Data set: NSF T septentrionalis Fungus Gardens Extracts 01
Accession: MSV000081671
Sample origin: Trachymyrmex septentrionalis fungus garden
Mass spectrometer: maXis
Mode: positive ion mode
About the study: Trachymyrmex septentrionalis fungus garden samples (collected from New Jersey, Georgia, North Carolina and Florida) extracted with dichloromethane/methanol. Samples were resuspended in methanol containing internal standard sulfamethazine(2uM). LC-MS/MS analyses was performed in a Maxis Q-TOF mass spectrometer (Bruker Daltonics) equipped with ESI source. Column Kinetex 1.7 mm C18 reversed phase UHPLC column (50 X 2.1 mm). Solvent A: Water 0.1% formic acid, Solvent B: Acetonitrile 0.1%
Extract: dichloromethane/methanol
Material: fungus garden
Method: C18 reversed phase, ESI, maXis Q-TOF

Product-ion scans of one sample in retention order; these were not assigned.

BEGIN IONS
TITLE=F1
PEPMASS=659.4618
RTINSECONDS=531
233.175 44
313.195 70
389.251 100
447.288 69
487.326 41
505.337 84
506.339 46
561.352 42
563.375 71
657.899 53
END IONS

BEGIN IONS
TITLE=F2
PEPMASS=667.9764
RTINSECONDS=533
233.175 47
331.206 18
367.267 20
389.251 74
390.248 18
447.292 79
505.331 57
563.377 100
621.426 28
622.424 23
END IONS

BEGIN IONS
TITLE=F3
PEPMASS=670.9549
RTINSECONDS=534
233.172 5
389.249 11
447.292 17
505.327 12
561.359 5
563.375 7
564.376 5
621.414 6
669.435 5
670.955 100
END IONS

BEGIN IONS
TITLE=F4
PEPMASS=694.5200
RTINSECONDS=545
233.176 50
331.208 50
389.251 88
447.290 100
505.336 92
563.376 91
564.379 49
621.423 55
691.520 76
692.510 67
END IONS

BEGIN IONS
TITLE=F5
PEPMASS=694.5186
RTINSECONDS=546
273.166 19
331.212 19
367.271 24
389.248 84
447.291 100
465.358 18
505.339 82
563.375 67
621.413 22
679.457 39
END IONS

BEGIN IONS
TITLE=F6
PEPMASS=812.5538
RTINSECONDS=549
502.326 61
565.341 67
575.501 67
576.519 69
603.526 100
727.430 55
739.478 64
745.418 57
755.494 67
789.438 82
END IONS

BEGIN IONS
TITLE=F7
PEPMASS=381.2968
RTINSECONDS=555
226.157 9
251.185 12
306.109 10
310.172 9
339.341 7
340.079 6
381.298 100
END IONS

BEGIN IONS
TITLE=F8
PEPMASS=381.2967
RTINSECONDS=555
170.101 9
180.176 10
339.116 7
362.338 10
366.300 7
381.294 100
END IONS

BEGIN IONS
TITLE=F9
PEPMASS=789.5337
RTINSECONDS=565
184.073 21
233.178 21
283.177 24
575.505 100
576.510 51
577.522 66
578.516 28
651.416 17
757.456 17
789.528 25
END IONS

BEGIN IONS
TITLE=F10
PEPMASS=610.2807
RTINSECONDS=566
217.161 16
239.144 7
295.203 100
296.207 40
356.109 7
357.114 11
440.261 7
445.327 16
607.400 7
610.279 12
END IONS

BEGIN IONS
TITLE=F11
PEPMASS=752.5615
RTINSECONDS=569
233.177 64
291.209 63
371.240 37
447.291 99
505.329 62
563.371 84
621.420 100
737.508 43
749.479 41
749.976 43
END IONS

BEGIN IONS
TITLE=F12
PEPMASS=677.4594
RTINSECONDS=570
184.071 30
233.177 15
421.221 14
487.333 10
489.351 17
505.345 14
612.365 11
621.415 16
675.438 11
677.461 100
END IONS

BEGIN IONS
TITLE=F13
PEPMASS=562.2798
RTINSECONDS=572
247.205 100
248.211 17
282.278 46
309.323 8
310.310 40
339.235 7
356.116 14
395.292 13
506.212 12
562.281 13
END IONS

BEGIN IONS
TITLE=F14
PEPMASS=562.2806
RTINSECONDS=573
247.205 100
248.207 22
251.045 12
281.294 13
282.277 78
299.307 14
309.326 20
310.308 79
395.291 13
562.277 28
END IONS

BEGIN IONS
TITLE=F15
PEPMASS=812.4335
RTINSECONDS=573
223.130 22
405.147 100
406.150 26
407.140 20
437.171 75
439.168 23
549.265 31
649.391 52
713.345 44
745.374 39
END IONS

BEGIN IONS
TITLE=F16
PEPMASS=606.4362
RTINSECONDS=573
213.166 15
276.158 74
277.163 18
304.156 20
322.166 100
323.165 42
434.290 66
435.287 26
546.407 15
606.435 33
END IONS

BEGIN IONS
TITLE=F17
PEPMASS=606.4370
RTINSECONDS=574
276.156 35
277.161 8
304.158 21
322.165 100
323.169 18
389.291 6
434.299 17
546.415 8
547.410 6
606.432 14
END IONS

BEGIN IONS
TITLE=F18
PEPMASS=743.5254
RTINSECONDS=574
184.073 36
575.496 12
597.496 15
598.490 68
599.495 91
600.498 35
601.516 100
602.526 63
603.521 13
741.504 17
END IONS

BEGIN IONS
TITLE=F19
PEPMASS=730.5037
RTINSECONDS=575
184.075 48
233.177 18
283.172 24
468.297 20
575.497 37
576.502 17
589.513 100
590.529 31
622.414 17
716.206 17
END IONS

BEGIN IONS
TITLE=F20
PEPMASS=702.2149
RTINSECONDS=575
223.064 26
225.043 22
285.008 24
299.062 39
355.068 100
356.070 27
357.068 27
359.028 51
360.032 24
429.092 21
END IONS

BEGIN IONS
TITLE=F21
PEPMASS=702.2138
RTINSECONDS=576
223.062 28
225.042 22
285.010 33
299.060 54
341.016 28
355.071 100
356.071 49
357.067 23
359.028 65
360.031 25
END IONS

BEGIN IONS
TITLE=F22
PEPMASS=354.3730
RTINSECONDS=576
172.172 3
221.112 2
243.253 3
270.288 3
271.282 2
284.170 2
284.296 32
285.299 6
312.321 3
354.375 100
END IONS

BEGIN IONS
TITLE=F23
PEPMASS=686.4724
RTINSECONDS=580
197.112 20
299.063 19
308.151 100
309.152 18
364.212 32
449.267 17
573.481 26
575.516 23
683.423 21
686.464 69
END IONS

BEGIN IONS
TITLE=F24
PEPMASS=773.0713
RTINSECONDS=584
184.074 48
231.160 18
233.176 33
334.165 18
409.250 17
447.296 26
563.382 20
575.503 100
576.510 29
621.429 18
END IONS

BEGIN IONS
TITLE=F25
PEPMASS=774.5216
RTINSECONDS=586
184.073 51
334.161 16
352.173 10
447.290 24
505.343 16
575.506 100
576.505 29
589.522 19
621.420 11
772.489 17
END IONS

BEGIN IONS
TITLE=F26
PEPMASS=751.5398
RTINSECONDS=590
142.089 26
184.071 62
276.267 31
503.316 22
574.530 26
602.446 32
622.419 31
748.571 27
749.569 29
751.542 100
END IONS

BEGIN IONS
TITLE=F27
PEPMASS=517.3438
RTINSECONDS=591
217.122 5
251.048 37
269.054 5
307.107 49
363.171 100
364.170 16
377.191 10
407.229 5
459.264 5
515.344 8
END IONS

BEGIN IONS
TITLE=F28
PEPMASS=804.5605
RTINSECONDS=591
599.508 54
600.510 29
601.501 30
621.416 31
621.487 100
622.489 49
623.498 33
745.484 38
800.514 30
804.549 33
END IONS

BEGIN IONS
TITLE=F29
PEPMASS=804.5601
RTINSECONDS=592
233.174 46
465.344 29
599.507 47
619.463 33
621.488 31
744.468 28
745.483 37
746.479 31
802.524 53
804.549 100
END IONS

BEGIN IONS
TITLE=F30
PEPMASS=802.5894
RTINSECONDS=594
233.175 25
447.297 35
505.337 32
599.505 100
600.505 36
601.511 29
619.476 42
743.462 77
745.471 34
800.608 27
END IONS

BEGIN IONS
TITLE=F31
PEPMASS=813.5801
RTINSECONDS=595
233.178 60
389.249 85
447.295 88
505.334 59
506.331 49
563.385 65
599.495 76
621.422 100
679.457 60
737.503 91
END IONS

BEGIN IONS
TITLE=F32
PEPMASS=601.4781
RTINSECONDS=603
187.151 12
222.188 14
228.040 12
246.223 11
248.021 11
268.086 10
321.237 29
450.224 10
480.745 12
601.481 100
END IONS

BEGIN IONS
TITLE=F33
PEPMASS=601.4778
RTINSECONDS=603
320.231 16
321.241 43
351.161 15
353.325 20
358.174 15
379.292 19
437.238 16
503.387 20
541.432 17
601.481 100
END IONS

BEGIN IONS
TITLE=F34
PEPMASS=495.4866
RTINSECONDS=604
240.231 18
254.243 7
267.277 9
268.264 100
269.265 22
285.291 13
286.295 6
296.304 8
323.267 6
493.356 5
END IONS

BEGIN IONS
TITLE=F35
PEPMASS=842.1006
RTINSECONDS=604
233.177 98
291.216 71
442.329 64
447.284 88
505.331 73
563.379 69
599.519 100
621.411 98
780.568 70
795.547 75
END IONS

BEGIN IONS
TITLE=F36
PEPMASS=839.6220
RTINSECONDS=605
233.174 100
236.031 98
291.219 40
349.255 33
447.291 31
563.374 36
621.411 46
679.460 36
737.487 33
835.532 62
END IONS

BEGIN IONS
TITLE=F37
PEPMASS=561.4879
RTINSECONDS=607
173.133 9
174.083 12
179.178 10
191.140 8
250.248 20
262.251 100
263.258 25
280.256 17
390.268 7
449.284 8
END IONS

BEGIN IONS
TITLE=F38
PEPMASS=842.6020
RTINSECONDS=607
233.173 84
291.216 55
292.218 40
349.259 39
389.251 55
447.298 65
563.373 55
621.417 100
679.460 71
737.504 62
END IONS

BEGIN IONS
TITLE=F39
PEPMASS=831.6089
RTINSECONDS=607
218.022 6
233.174 6
236.028 100
244.159 6
505.328 5
575.503 7
599.511 6
621.417 9
621.479 9
719.457 13
END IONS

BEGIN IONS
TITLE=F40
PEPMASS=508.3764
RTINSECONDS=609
251.047 12
260.123 12
340.227 12
370.237 16
381.800 14
427.326 13
459.335 12
477.364 100
478.363 33
508.375 93
END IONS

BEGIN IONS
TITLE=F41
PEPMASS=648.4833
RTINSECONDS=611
286.144 100
304.154 30
322.167 22
360.210 18
378.227 36
379.235 20
462.280 18
491.348 17
646.253 83
648.475 23
END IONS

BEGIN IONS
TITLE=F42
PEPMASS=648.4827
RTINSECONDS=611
217.121 55
257.222 33
286.142 100
304.153 40
322.164 61
378.226 94
379.233 37
406.220 58
646.260 53
648.476 35
END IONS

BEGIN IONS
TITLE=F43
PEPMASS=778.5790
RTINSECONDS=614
184.073 38
184.125 1
185.078 2
355.063 1
561.484 1
562.489 2
597.487 1
599.501 1
778.579 100
END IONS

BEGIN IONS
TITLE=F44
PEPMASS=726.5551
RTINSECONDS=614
211.058 59
228.088 81
239.095 51
246.147 57
290.137 95
318.132 100
336.140 72
442.276 50
452.332 59
554.405 55
END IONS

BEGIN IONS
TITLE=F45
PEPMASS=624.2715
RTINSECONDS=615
239.053 7
305.078 16
361.138 19
417.202 20
512.141 19
568.213 63
569.210 9
570.204 7
622.031 9
624.271 100
END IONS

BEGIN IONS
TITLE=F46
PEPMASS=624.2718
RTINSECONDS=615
211.059 8
221.047 9
323.291 14
361.143 22
417.196 10
512.155 8
513.158 14
568.210 64
569.211 10
624.275 100
END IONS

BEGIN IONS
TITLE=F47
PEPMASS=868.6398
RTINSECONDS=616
233.175 48
234.186 39
244.174 33
349.258 37
593.271 100
594.275 73
621.411 30
673.406 38
679.448 30
858.559 30
END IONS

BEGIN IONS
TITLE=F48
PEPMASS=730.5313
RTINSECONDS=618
234.217 31
237.076 25
239.091 88
257.101 54
341.137 24
391.273 24
477.314 42
589.523 59
728.506 67
730.521 100
END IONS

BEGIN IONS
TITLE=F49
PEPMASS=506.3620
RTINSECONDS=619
221.199 5
256.258 5
268.301 9
381.231 10
388.272 6
396.294 6
475.346 100
476.348 43
477.353 8
506.362 54
END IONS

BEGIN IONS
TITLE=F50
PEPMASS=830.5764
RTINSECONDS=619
236.028 7
298.137 6
334.170 9
335.170 6
599.504 17
658.411 6
770.551 12
771.547 12
828.545 8
830.574 100
END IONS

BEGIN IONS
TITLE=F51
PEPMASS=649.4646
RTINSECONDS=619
213.075 15
286.141 8
322.165 5
365.201 4
467.367 4
535.323 7
537.342 16
538.339 5
647.452 13
649.464 100
END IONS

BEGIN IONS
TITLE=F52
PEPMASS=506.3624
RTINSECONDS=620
180.173 9
268.301 8
283.163 6
349.196 11
419.313 8
474.335 9
475.342 100
476.346 58
477.351 8
506.361 45
END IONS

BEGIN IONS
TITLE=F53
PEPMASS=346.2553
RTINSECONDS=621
236.162 6
299.065 9
344.216 16
344.321 8
346.259 100
END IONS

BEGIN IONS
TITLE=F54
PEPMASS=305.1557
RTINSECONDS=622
167.995 9
176.853 17
218.110 10
227.123 16
228.904 17
233.894 11
240.875 14
257.220 12
303.181 9
305.157 100
END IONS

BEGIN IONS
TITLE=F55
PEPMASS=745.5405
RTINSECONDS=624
308.149 14
572.380 10
600.506 94
601.510 66
602.514 19
632.418 11
684.514 32
685.523 10
743.527 13
745.539 100
END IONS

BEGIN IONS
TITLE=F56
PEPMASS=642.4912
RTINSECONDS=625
193.047 13
193.106 9
211.060 100
213.052 9
213.078 22
229.074 13
362.344 12
370.307 10
489.370 9
505.336 10
END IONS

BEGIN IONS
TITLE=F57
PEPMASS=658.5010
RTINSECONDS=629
190.129 6
225.072 7
432.237 8
434.249 11
544.353 13
545.360 14
546.372 28
547.377 9
656.489 41
658.495 100
END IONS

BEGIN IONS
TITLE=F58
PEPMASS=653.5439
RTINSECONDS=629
192.137 12
218.119 13
236.131 21
262.105 69
263.109 14
264.121 100
265.128 26
280.115 24
282.134 13
544.358 25
END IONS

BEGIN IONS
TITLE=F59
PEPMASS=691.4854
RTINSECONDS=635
209.125 19
261.224 19
390.370 20
453.219 36
455.223 20
565.340 26
566.342 29
575.498 35
579.363 41
691.490 100
END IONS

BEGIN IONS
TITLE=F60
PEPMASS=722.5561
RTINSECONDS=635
234.226 17
279.178 100
287.233 17
295.172 28
296.177 15
397.308 19
445.269 16
578.530 14
583.471 20
666.526 14
END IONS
